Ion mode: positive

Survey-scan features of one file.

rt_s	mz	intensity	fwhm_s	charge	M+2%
56	276.000	1.2e2	4	-	-
57	196.045	8.4e2	3	1	16
57	513.969	2.2e2	4	-	-
59	175.119	1.2e2	7	-	-
77	118.086	1.7e2	3	-	-
78	130.086	2.2e2	3	-	-
87	141.960	1.7e2	79	-	-
88	179.048	3.6e2	8	-	-
88	233.059	1.5e2	8	1	-
89	308.077	2.0e3	6	-	-
89	309.095	5.5e2	9	-	-
89	310.089	3.1e2	7	-	-
90	745.143	2.1e2	5	1	25
90	664.122	1.6e2	4	-	-
90	482.106	1.4e2	5	1	-
93	196.046	6.6e2	5	1	12
93	358.099	5.6e2	5	1	12
93	491.977	2.3e2	6	-	-
93	928.015	1.3e2	4	1	52
93	396.052	1.2e2	4	-	-
93	411.012	2.4e2	6	1	18
100	211.965	1.4e2	7	-	-
100	228.968	1.2e2	6	1	-
107	158.964	1.6e2	14	-	-
110	332.135	5.1e2	3	1	-
113	307.078	5.3e2	4	2	-
113	613.163	2.5e2	4	-	-
113	308.085	1.6e2	3	-	-
113	484.117	1.7e2	4	1	15
113	182.082	1.7e2	4	1	-
114	165.056	1.2e2	4	-	-
118	132.101	2.1e2	3	1	-
118	372.114	1.2e2	3	-	-
119	210.063	1.4e2	3	1	-
120	121.065	1.8e2	3	1	-
123	132.101	2.8e2	3	1	-
130	180.088	1.7e2	3	-	-
139	538.129	5.6e2	4	1	19
142	146.062	2.0e2	3	-	-
144	226.071	3.3e2	3	-	-
146	210.075	2.5e2	2	-	-
151	141.960	1.2e2	44	-	-
153	240.050	4.3e2	2	-	-
154	166.083	6.0e2	3	-	-
154	120.079	4.7e2	3	-	-
159	369.998	1.5e2	3	-	-
160	178.092	1.2e2	4	-	-
162	220.118	1.2e2	3	-	-
167	113.965	1.6e2	98	-	-
167	130.968	1.2e2	94	-	-
169	400.147	2.2e2	4	-	-
169	188.111	1.3e2	3	-	-
170	238.095	2.1e2	2	-	-
184	446.018	1.9e2	4	1	-
185	342.103	5.2e2	3	1	-
185	180.051	4.7e2	3	1	12
185	395.017	4.0e2	4	1	15
185	324.093	3.2e2	3	-	-
185	475.980	3.0e2	3	1	54
185	162.040	2.4e2	3	-	-
185	132.049	1.9e2	3	-	-
185	474.977	1.8e2	2	-	-
185	763.161	1.5e2	2	-	-
187	392.151	2.0e2	3	1	-
194	188.070	3.6e2	3	-	-
194	205.098	1.7e2	2	-	-
200	467.075	1.8e2	3	1	-
201	414.160	1.4e3	3	1	-
201	252.107	1.1e3	3	1	15
201	862.229	4.8e2	2	1	26
201	548.040	2.1e2	4	1	32
201	381.143	1.5e2	3	-	-
201	494.119	1.3e2	2	1	-
201	207.055	1.1e3	2	-	-
201	369.111	7.5e2	3	1	10
201	130.064	3.8e2	5	1	-
201	817.180	2.5e2	3	-	-
201	498.172	2.2e2	2	-	-
201	208.064	2.1e2	3	-	-
202	502.987	2.9e2	4	1	42
210	249.088	2.3e2	3	-	-
224	773.219	2.8e2	3	1	-
224	741.228	1.1e3	3	1	-
224	595.169	2.9e2	3	-	-
224	433.114	2.0e2	3	-	-
229	409.112	1.3e2	3	1	-
230	225.074	8.8e2	3	1	-
230	440.041	3.7e2	4	-	-
230	664.111	3.0e2	3	-	-
230	441.046	2.8e2	4	-	-
230	386.121	2.8e2	5	-	-
230	208.072	2.6e2	3	-	-
230	665.121	2.5e2	2	1	-
230	635.158	2.2e2	3	-	-
230	224.068	2.0e2	4	-	-
230	827.178	1.7e2	3	1	-
230	411.089	1.7e2	4	1	-
230	790.281	1.4e2	3	-	-
230	487.056	1.4e2	4	1	23
230	795.236	1.7e2	3	1	-
230	387.125	1.3e2	4	1	-
232	399.122	4.5e2	3	1	8
232	237.069	3.7e2	2	-	-
232	160.076	2.6e2	4	-	-
232	533.000	1.7e2	3	1	37
234	193.127	1.4e2	3	-	-
238	757.224	1.6e3	3	1	12
238	207.062	7.1e2	2	-	-
238	404.155	4.6e2	3	1	-
238	225.076	3.5e2	3	1	-
238	440.042	3.2e2	4	-	-
238	441.048	2.0e2	3	-	-
238	386.121	1.3e2	3	-	-
238	224.068	1.3e2	4	-	-
238	411.087	1.2e2	2	1	-
240	207.139	2.3e2	4	1	-
246	141.960	1.2e2	243	-	-
251	325.055	2.3e2	4	-	-
252	193.050	3.1e2	3	1	-
252	326.062	1.6e2	3	-	-
252	325.058	2.7e2	4	-	-
255	595.167	8.7e2	4	1	-
255	433.111	1.3e2	3	1	-
267	399.122	3.1e2	3	-	-
267	130.065	1.3e2	4	-	-
268	160.076	3.4e2	4	1	-
268	237.070	3.4e2	3	1	-
273	207.139	1.8e2	4	-	-
273	440.115	1.5e2	3	1	13
273	225.148	1.2e2	2	1	-
276	579.172	1.6e3	4	1	8
276	433.112	9.1e2	4	-	-
293	512.208	1.5e2	4	1	11
293	1075.176	5.8e2	3	1	30
293	735.091	5.6e2	4	-	-
293	208.074	4.4e2	3	-	-
293	392.043	1.5e2	5	-	-
293	737.097	1.5e2	3	1	55
293	703.154	1.3e2	4	-	-
294	207.054	1.4e3	3	-	-
294	647.128	9.5e2	4	1	10
294	340.078	6.8e2	4	-	-
294	341.085	2.7e2	5	1	-
294	1045.213	2.4e2	3	1	-
294	1415.263	2.4e2	4	-	-
294	1074.169	2.3e2	4	-	-
294	705.131	2.2e2	4	1	12
294	175.040	2.1e2	5	1	-
294	323.077	1.8e2	3	-	-
294	813.160	2.3e2	4	1	34
294	225.077	1.7e2	4	-	-
294	436.033	1.6e2	5	-	-
294	350.009	1.6e2	5	-	-
294	450.201	1.2e2	5	-	-
295	436.182	4.7e2	4	-	-
295	239.093	3.3e2	4	-	-
295	441.138	2.3e2	5	1	-
298	207.057	1.2e3	2	-	-
298	358.114	5.0e2	4	1	-
298	735.090	4.9e2	4	-	-
298	435.025	4.0e2	4	-	-
298	734.084	3.1e2	4	-	-
298	395.007	2.5e2	4	1	35
298	705.131	2.3e2	4	-	-
298	698.197	1.5e2	3	-	-
298	365.045	1.4e2	10	-	-
298	737.090	1.3e2	4	-	-
299	436.029	2.2e2	5	-	-
299	648.137	2.0e2	7	-	-
299	339.072	1.2e2	9	-	-
299	325.058	1.7e2	4	-	-
325	575.179	3.9e2	6	1	11
325	465.093	1.6e2	6	-	-
344	369.118	1.4e2	5	1	-
345	369.122	1.4e2	7	1	-
381	543.208	1.5e2	10	-	-
389	186.959	1.3e2	21	-	-
399	130.968	1.3e2	202	1	-
409	186.958	1.2e2	17	-	-
418	186.958	1.2e2	34	-	-
444	158.962	3.0e2	442	-	-
461	186.958	1.3e2	82	-	-
463	158.004	1.2e2	376	-	-
534	387.178	9.2e2	24	1	6
534	404.206	1.2e2	13	-	-
537	418.223	2.3e2	36	1	-
736	440.359	1.2e2	27	-	-
736	528.414	1.2e2	23	1	-
738	484.385	1.4e2	37	-	-
766	149.024	1.8e2	33	-	-
805	182.967	1.2e2	8	-	-
814	182.969	1.3e2	7	-	-
825	182.968	1.3e2	8	-	-
829	182.966	1.4e2	8	-	-
839	702.539	1.3e2	44	-	-
840	182.967	1.6e2	16	-	-
842	614.486	1.4e2	21	-	-
849	614.483	1.3e2	16	-	-
849	658.513	1.4e2	25	-	-
851	141.962	1.2e2	6	-	-
